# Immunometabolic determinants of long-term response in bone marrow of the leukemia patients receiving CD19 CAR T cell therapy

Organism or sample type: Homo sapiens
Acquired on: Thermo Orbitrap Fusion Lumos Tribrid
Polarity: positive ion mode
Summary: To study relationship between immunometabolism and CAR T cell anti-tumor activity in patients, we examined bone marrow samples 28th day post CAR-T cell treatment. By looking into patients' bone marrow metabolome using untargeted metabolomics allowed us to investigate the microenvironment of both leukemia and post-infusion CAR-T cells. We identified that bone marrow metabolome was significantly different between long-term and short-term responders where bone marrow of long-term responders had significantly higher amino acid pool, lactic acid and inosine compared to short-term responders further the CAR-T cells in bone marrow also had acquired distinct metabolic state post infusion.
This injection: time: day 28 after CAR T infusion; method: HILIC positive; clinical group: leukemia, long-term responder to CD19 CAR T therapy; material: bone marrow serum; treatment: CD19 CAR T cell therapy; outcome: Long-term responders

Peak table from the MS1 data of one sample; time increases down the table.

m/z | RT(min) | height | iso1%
74.0964 | 14.88 | 1.3e6 | -
122.0964 | 14.91 | 8.6e5 | -
266.1653 | 14.91 | 6.0e5 | -
91.0542 | 14.91 | 2.9e5 | -
350.1578 | 14.91 | 2.9e5 | -
362.1573 | 14.91 | 2.4e5 | -
218.1540 | 14.91 | 1.8e5 | -
83.0603 | 14.92 | 1.3e6 | -
149.0961 | 14.92 | 1.1e6 | -
377.1663 | 14.92 | 8.5e5 | -
460.2035 | 14.92 | 3.5e5 | -
126.1364 | 14.93 | 8.0e5 | -
209.1536 | 14.95 | 3.3e5 | -
165.1134 | 14.96 | 2.2e5 | -
532.2513 | 14.97 | 1.5e6 | 38
139.1230 | 14.97 | 3.5e5 | -
228.1959 | 14.98 | 9.5e5 | -
229.0038 | 14.98 | 6.1e5 | -
